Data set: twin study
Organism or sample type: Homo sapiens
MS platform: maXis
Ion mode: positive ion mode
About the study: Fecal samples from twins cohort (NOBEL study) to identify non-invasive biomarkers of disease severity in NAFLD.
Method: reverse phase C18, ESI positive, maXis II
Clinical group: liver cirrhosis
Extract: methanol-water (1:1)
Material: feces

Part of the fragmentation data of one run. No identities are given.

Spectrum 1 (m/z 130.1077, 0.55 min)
84.9638 9
85.0477 29
86.0941 29
99.0017 6
103.0544 25
106.0306 14
130.1060 100

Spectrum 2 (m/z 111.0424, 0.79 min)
83.0477 100
86.9755 3
87.0009 6
96.0051 11
97.0063 7
105.0147 10
111.0445 8

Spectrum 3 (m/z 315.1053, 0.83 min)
91.0506 12
109.0982 9
130.1039 5
134.0437 6
135.0633 11
149.0407 11
149.0609 18
159.0637 10
169.0469 100
171.0919 8
185.0819 9
190.0463 10
203.0207 7
207.0605 7
211.1046 7
219.1158 5
221.0409 10
226.1011 11
248.1469 6
266.1086 5
269.1472 6
300.1565 6
301.1856 6
313.1876 7

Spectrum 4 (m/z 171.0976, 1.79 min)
84.0816 7
111.0744 15
131.9248 13
138.0891 11
148.0182 11
152.0201 11
162.1056 9
171.0971 100

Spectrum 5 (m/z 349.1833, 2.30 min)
86.0956 24
110.0687 19
116.0681 10
119.0478 8
120.0592 7
120.0895 9
145.0726 8
147.1071 8
170.0707 7
175.0807 7
179.0228 9
193.1129 8
194.9981 9
196.0916 8
198.1141 7
207.1232 8
210.0829 10
219.0945 8
246.1338 9
278.0903 12
280.1035 12
297.0584 11
301.8232 11
312.0852 11
313.1401 10
343.1313 9
347.1725 8
349.1849 100

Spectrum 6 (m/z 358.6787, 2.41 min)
84.0784 6
86.0952 2
99.0429 2
127.0394 3
129.1010 2
146.0593 5
155.0842 2
198.1128 4
216.1222 16
229.1559 2
278.1612 2
308.1455 3
310.1775 4
316.6571 25
317.1606 11
317.6610 4
331.6630 3
332.1564 5
332.6516 2
336.1538 2
340.6682 100
341.1688 40
341.6715 8
349.6732 82
350.1750 28
350.6744 9
351.1805 3
358.6777 3

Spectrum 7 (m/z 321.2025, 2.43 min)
86.0989 24
113.0783 13
114.0614 10
116.0710 13
119.0470 7
120.0368 11
120.0619 9
123.9788 7
124.0742 100
129.0952 10
130.1064 8
147.0815 8
149.0569 11
149.0849 9
166.1105 9
174.0918 8
177.1025 12
189.1012 10
202.0858 9
208.0729 16
212.0352 9
217.0835 8
244.1028 19
244.1434 8
263.1318 10
280.1369 9
306.1341 11
321.2043 8

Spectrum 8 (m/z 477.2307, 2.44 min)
84.0787 7
86.0950 10
106.0451 5
121.9900 4
124.0720 6
136.0749 5
159.0670 5
160.0538 4
162.0499 5
164.0386 4
167.0775 4
168.0489 4
175.0722 5
188.0809 7
208.9748 4
211.1431 6
216.1187 9
226.1142 5
241.1404 4
273.0320 4
282.0883 4
318.1765 4
323.1181 4
373.2902 4
469.1684 4
475.1918 4
475.2449 10
477.2307 100

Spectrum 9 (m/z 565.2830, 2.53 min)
84.0768 6
86.0874 5
105.0680 4
115.0888 5
120.0808 5
130.0872 4
136.0762 11
141.0558 6
165.0679 5
167.0442 5
171.0750 8
173.1277 8
213.1287 4
228.0972 4
230.1222 5
298.1230 8
301.1333 6
383.1129 5
412.2397 4
466.2134 4
495.1921 4
525.2762 4
542.2494 4
546.1639 5
561.4111 6
562.2904 7
563.2784 5
565.2816 100

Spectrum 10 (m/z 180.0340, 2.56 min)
93.0432 5
121.0410 6
123.0422 6
134.0581 4
137.0105 20
139.9636 5
164.8833 7
164.9848 14
165.0098 57
180.0323 100

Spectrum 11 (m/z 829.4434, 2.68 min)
86.0970 7
120.0769 4
136.0780 4
155.0666 4
159.0883 4
161.0832 4
177.0518 3
183.0802 5
198.1250 4
222.0898 4
226.1178 3
230.1121 4
243.1440 5
287.1010 4
314.0396 3
329.1152 4
339.1219 7
350.0642 3
358.1660 4
368.1707 5
393.2215 3
459.1623 4
539.2037 4
668.8702 4
672.3278 5
813.7946 3
825.8459 4
829.4417 100

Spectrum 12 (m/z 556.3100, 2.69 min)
84.0785 24
86.0993 27
89.0578 100
89.0786 19
113.0619 17
120.0782 26
133.0853 83
159.0910 23
166.0899 19
177.1103 19
199.1006 17
200.1465 16
209.0878 26
219.0962 17
221.1284 21
229.1578 21
243.1219 31
262.1074 19
283.1718 20
289.1599 18
349.1794 35
371.2274 20
393.2131 40
435.1370 19
437.2360 26
457.1934 17
481.2600 20
553.3030 19

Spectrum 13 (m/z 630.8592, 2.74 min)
87.0456 8
89.0572 79
107.0694 11
111.0424 9
133.0856 100
134.0832 9
155.0698 8
171.0342 8
177.1102 27
197.0760 8
199.0951 11
201.1124 7
221.1383 10
233.0682 9
243.1143 8
251.0819 8
261.1129 7
283.1758 19
287.1502 11
305.1599 19
327.1990 8
343.1667 7
369.7287 8
371.2289 8
393.2097 10
437.2321 15
463.2500 15
481.2600 11

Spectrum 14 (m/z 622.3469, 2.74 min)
89.0586 100
110.0703 11
111.0427 25
123.0430 12
126.0893 14
129.0993 11
133.0836 62
140.0687 13
177.1118 22
215.0800 10
239.1516 11
243.1239 15
244.0763 13
261.1295 17
263.1370 10
288.1552 11
305.1534 10
349.1790 22
371.2302 10
373.1357 10
393.2079 18
393.2354 13
395.1698 10
437.2467 19
463.2541 10
540.0162 11
598.2736 10
622.3387 18

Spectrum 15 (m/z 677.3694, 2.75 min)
87.0414 9
89.0588 44
95.0470 5
99.0420 4
111.0437 4
120.0816 3
133.0843 38
152.0651 3
155.0672 6
177.1128 13
189.0432 3
199.0936 4
239.1508 3
261.1343 5
277.0968 6
287.1537 7
305.1545 10
349.1813 3
393.2087 4
437.2360 5
481.2679 7
482.2610 3
525.2938 4
608.3269 3
674.3554 29
674.8619 25
675.3635 13
677.3654 100

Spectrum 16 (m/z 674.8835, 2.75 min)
87.0433 16
89.0572 65
111.0413 19
131.0698 9
133.0853 100
145.0137 8
159.0940 11
166.0882 15
175.0994 11
177.1136 42
217.1013 8
239.1447 14
243.1278 11
251.0772 14
265.1456 8
283.1689 13
287.1484 18
305.1648 16
331.1701 9
349.1884 18
375.2036 10
415.2549 13
419.2412 9
437.2381 12
459.2758 10
481.2650 10
525.2823 22
633.8462 9

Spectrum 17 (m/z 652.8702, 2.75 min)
84.0435 8
87.0453 8
89.0588 100
95.0464 9
99.0444 8
111.0405 10
133.0856 94
134.0904 10
155.0684 17
177.1103 15
189.0442 15
195.1104 10
228.1300 8
233.0725 11
237.1014 9
271.0774 8
277.0968 11
285.1655 11
287.1483 16
312.0567 8
327.1935 11
331.1731 11
371.2274 13
375.2015 8
393.2069 17
481.2697 14
525.2963 8
569.3209 10

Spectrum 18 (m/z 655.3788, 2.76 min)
87.0380 14
89.0579 100
131.0715 34
133.0848 100
153.0692 12
166.0820 16
177.1118 60
178.1161 9
194.0817 9
195.1181 19
216.0993 10
217.0704 11
217.1103 10
219.1230 10
239.1452 15
277.0742 14
287.1436 10
312.0907 10
327.1998 21
341.1443 28
349.1823 12
371.2283 13
375.2065 21
459.2809 15
503.2977 11
652.3495 42
652.8388 38
653.3491 11

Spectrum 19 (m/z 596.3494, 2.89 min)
164.0703 8
166.0857 7
180.0997 8
196.0954 6
197.1051 4
210.1153 5
211.1237 15
212.1294 8
223.1210 5
224.1274 6
225.1347 16
226.1457 7
269.1295 15
270.1347 7
271.1436 8
285.1595 32
286.1574 6
343.1649 80
344.1718 100
345.1783 68
346.1808 12
468.2485 11
469.2563 28
470.2618 18
472.2656 5
593.3298 83
594.3298 38
596.3560 17

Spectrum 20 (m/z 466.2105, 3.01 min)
103.0566 11
126.0927 16
128.1103 11
140.0483 14
141.0701 11
147.1112 10
152.0591 24
153.0666 15
164.1203 10
165.0600 15
178.0375 11
180.0847 35
186.1409 11
190.0106 11
190.0719 30
191.0591 11
205.0742 19
206.0844 38
207.0879 99
208.0971 19
221.1550 11
226.0087 11
230.0453 15
235.0989 100
236.0989 21
255.1114 11
306.1690 24
429.2504 14

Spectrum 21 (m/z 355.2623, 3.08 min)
81.0675 11
93.0688 5
95.0849 5
105.0680 8
117.0702 7
119.0832 8
131.0904 5
133.0995 18
141.0860 6
145.0994 25
146.0985 7
147.1149 16
159.1166 19
161.1264 6
183.1198 5
195.1364 9
197.1282 6
199.1488 8
213.1599 12
227.1788 6
230.2766 6
233.1393 7
235.1653 10
236.1714 5
259.1631 5
271.1611 5
299.2000 6
355.2654 100

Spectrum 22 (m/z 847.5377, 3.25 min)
83.0841 3
93.0704 3
95.0857 8
121.1018 4
159.1205 4
173.1343 5
175.1462 6
193.1195 3
195.1358 3
201.1582 5
215.1798 10
217.1866 3
221.1596 3
229.1996 4
243.2122 3
247.1707 3
261.1812 6
263.2023 5
321.2635 6
339.2714 6
355.2534 7
357.2007 4
357.2788 100
358.2833 29
358.9377 4
359.2802 4
373.2755 12
375.2895 10

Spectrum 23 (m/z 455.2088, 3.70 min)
151.0530 5
152.0588 6
169.0638 5
176.0595 6
178.0780 21
179.0823 12
180.0821 14
190.0659 12
192.0828 12
205.0760 9
206.0817 12
207.0917 100
208.0959 11
235.0955 18
236.0970 6
285.1368 5
291.1495 12
300.1488 43
306.1725 16
328.1566 27
346.1535 6
349.1182 7
367.1321 6
382.1379 7
392.1429 6
401.1965 7
430.2116 31
431.2097 6

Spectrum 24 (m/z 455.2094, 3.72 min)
149.0948 9
152.0573 10
153.0699 16
163.0550 13
176.0678 12
178.0785 25
179.0835 20
180.0823 16
181.0814 12
193.0623 9
206.0782 16
207.0917 100
208.0894 23
235.0944 21
264.1649 11
272.1376 9
285.1368 11
292.1556 11
300.1475 42
306.1696 15
317.0962 9
322.0853 13
328.1625 26
346.1559 11
367.1315 9
374.1625 16
409.2002 14
430.2125 40

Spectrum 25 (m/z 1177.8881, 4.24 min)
147.1169 2
161.1329 2
163.1474 2
175.1479 3
187.1478 1
195.1385 3
201.1640 1
207.1346 1
215.1780 4
221.1533 3
229.1932 2
235.1686 2
243.2090 2
247.1687 4
261.1837 2
275.2002 3
321.2569 3
339.2688 7
340.2737 2
357.2789 100
358.2825 25
359.2862 3
375.2893 8
376.2919 2
767.5853 4
785.5933 43
786.5966 20
787.5999 4

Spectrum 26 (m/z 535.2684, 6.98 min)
273.1166 6
375.1599 7
388.1895 7
389.1706 11
389.2139 8
391.1786 7
391.2177 6
402.1796 8
404.1949 11
405.2079 20
407.0916 6
417.2054 12
419.2247 40
420.2285 25
421.2348 10
433.1973 12
433.2410 10
434.2398 7
435.2495 9
435.2829 7
447.2266 13
448.2257 9
448.2617 7
461.2387 6
507.2803 19
508.2791 12
521.2362 8
535.2704 100

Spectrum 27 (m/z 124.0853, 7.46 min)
124.0862 100

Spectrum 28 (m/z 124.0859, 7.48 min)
84.0432 6
124.0865 100

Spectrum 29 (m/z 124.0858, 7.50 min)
83.0584 21
124.0866 100

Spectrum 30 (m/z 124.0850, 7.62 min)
115.9606 7
124.0859 100

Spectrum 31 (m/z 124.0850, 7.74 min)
106.0673 6
124.0854 100

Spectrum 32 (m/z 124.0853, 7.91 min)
123.0530 4
123.0860 12
124.0325 6
124.0862 100

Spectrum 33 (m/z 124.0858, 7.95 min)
83.0599 4
124.0854 100

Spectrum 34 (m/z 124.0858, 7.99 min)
83.0591 3
124.0865 100

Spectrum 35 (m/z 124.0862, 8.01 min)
83.0561 11
115.9613 6
124.0877 100

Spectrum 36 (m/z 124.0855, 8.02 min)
83.0584 11
124.0870 100

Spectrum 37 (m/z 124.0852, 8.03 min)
81.0665 7
124.0863 100

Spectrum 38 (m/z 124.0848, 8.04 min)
106.0692 5
124.0854 100

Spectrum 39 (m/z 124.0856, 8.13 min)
83.0598 2
124.0846 100

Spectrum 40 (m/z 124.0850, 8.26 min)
107.0593 5
124.0854 100

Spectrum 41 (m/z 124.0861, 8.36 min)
83.0583 2
124.0866 100

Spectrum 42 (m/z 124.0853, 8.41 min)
83.0596 6
124.0847 100

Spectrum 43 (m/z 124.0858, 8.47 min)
83.0579 12
124.0865 100

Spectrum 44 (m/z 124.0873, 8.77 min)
84.0446 3
112.9485 1
114.0637 1
122.0214 1
124.0879 100

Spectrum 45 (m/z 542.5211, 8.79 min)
83.0877 2
85.0975 2
95.0843 5
100.0747 2
108.0844 2
111.1163 2
125.1259 2
171.1397 2
240.2436 2
252.2720 14
254.2482 8
254.2882 3
270.2841 17
271.2874 3
272.2610 2
288.2958 14
289.2954 4
303.3196 2
312.2893 3
391.2085 2
506.5039 20
507.5020 9
524.5126 100
524.6641 2
525.5127 31
526.5065 6
527.5190 2
542.5251 50

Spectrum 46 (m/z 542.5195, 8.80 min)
83.0834 4
95.0878 5
97.0996 3
98.1063 2
99.0843 2
149.1360 3
240.2718 6
252.2675 9
253.2619 2
254.2486 7
266.2789 3
270.2834 21
271.2787 4
272.2606 11
284.3006 3
288.2846 4
289.2911 4
291.2002 2
302.3071 3
312.2978 4
314.2656 2
506.4984 26
507.4990 15
524.5123 100
524.5948 4
525.5140 33
526.5134 5
542.5197 40

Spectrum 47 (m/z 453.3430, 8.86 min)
148.0768 7
187.0374 100
190.0921 5
205.0485 12
239.1534 6
251.1013 5
267.1249 4
294.2499 6
307.8902 6
327.3399 4
337.2405 5
447.8352 4
451.3269 4
453.3392 41

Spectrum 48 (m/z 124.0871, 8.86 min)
83.0612 8
84.0525 5
124.0881 100

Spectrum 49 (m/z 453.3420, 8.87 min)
89.0587 3
124.0890 2
137.0524 3
144.0855 2
149.0809 2
165.0927 2
187.0399 62
188.0420 15
188.8043 2
189.0436 2
190.0878 2
205.0444 3
216.0054 2
228.0841 2
237.9974 2
284.1146 2
284.8187 2
315.2004 2
325.1500 2
327.1479 2
334.0496 3
345.2393 2
351.1479 1
375.2751 2
414.2595 3
415.0747 2
434.3282 2
453.3404 100

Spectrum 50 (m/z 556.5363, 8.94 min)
81.0706 7
85.1028 4
95.0850 8
137.1285 5
151.1477 4
170.0935 3
179.0756 4
226.2583 5
240.2687 9
252.2710 33
254.2843 3
268.2707 5
270.2809 27
282.2835 4
284.2989 8
286.2704 4
288.2945 10
296.2667 5
307.1805 3
520.5176 14
521.5195 10
538.4202 4
538.5298 100
539.5325 38
539.8698 4
540.5428 5
554.3440 4
556.5410 45

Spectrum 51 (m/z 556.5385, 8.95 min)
84.0881 2
95.0691 2
97.1019 3
114.0779 2
130.0791 2
137.1322 2
181.0874 2
226.2543 2
240.2738 4
252.2724 10
253.2774 2
254.2840 2
268.2661 7
270.2824 32
271.2843 4
284.2956 4
286.2738 4
288.2920 7
294.2742 2
502.5040 4
520.4658 2
520.5221 22
521.5230 6
535.5299 2
538.5270 100
539.5297 36
540.5408 9
556.5371 65
